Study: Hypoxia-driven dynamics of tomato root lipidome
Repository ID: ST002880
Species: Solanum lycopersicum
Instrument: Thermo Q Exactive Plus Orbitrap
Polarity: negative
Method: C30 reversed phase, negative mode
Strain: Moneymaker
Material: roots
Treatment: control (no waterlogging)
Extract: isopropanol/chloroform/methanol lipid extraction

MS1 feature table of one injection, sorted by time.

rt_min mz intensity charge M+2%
40.38 115.9149 8.2e4 - -
40.38 113.0230 6.6e4 - -
40.40 115.9606 6.3e4 - -
40.42 115.8788 7.3e4 - -
40.42 144.9282 9.3e4 - -
40.43 113.9248 5.5e5 - -
40.43 100.9245 3.8e5 - -
40.43 144.8655 7.6e4 - -
40.43 118.9313 6.3e4 - -
40.46 135.8936 1.0e5 - -
40.46 144.9167 9.0e4 - -
40.46 193.9304 8.1e4 - -
40.50 134.9205 9.5e4 - -
40.54 144.9174 7.5e4 - -
40.54 100.9245 3.9e5 - -
40.54 130.9277 2.1e5 - -
40.54 134.9205 1.1e5 - -
40.54 115.9152 8.6e4 - -
40.54 115.9158 6.9e4 - -
40.57 148.9378 1.1e5 - -
40.57 113.0229 9.4e4 - -
40.58 144.9787 7.8e4 1 -
40.61 115.9594 8.0e4 - -
40.61 144.9794 7.7e4 - -
40.62 113.9248 5.4e5 - -
40.62 117.9349 5.0e5 - -
40.62 100.9245 3.6e5 1 -
40.62 197.8072 1.5e5 - -
40.62 195.8101 1.3e5 - -
40.62 199.8043 6.3e4 - -
40.67 117.9349 5.1e5 - -
40.67 112.9455 8.8e4 - -
40.67 193.9306 8.5e4 - -
40.67 112.9800 8.4e4 - -
40.67 158.9899 6.4e4 - -
40.68 117.9177 3.4e5 - -
40.68 293.1759 2.0e5 1 -
40.68 173.0809 1.8e5 - -
40.68 128.0340 1.3e5 - -
40.68 159.0652 1.2e5 1 -
40.68 117.9237 1.1e5 - -
40.68 112.9461 1.0e5 - -
40.68 112.9883 9.5e4 - -
40.68 113.0234 9.5e4 - -
40.68 144.8665 7.7e4 - -
40.68 279.0722 7.5e4 - -
40.68 115.8795 7.4e4 - -
40.68 114.9885 7.3e4 - -
40.68 112.9874 7.1e4 - -
40.68 247.8795 7.0e4 - -
40.68 112.9804 7.0e4 - -
40.68 226.9780 6.3e4 - -
40.72 144.9164 8.9e4 - -
40.72 115.9153 7.4e4 - -
40.73 100.9245 3.6e5 - -
40.73 131.9143 3.3e5 - -
40.73 117.9177 3.1e5 - -
40.73 115.9603 7.5e4 - -
40.79 113.9249 5.6e5 - -
40.79 101.9400 2.8e5 - -
40.79 144.8669 7.0e4 - -
40.79 115.8798 6.9e4 - -
40.81 113.0230 7.0e4 - -
40.85 115.9151 7.2e4 - -
40.87 197.8072 1.0e5 - -
40.87 195.8101 8.6e4 - -
40.88 131.9143 3.4e5 - -
40.89 144.8651 7.9e4 - -
40.89 115.8784 7.8e4 - -
40.89 144.9162 8.3e4 - -
40.91 144.9166 8.7e4 - -
40.92 113.9248 5.5e5 - -
40.92 147.9200 2.1e5 - -
40.92 115.9605 6.4e4 - -
40.93 144.9795 7.2e4 - -
40.96 131.9143 3.5e5 - -
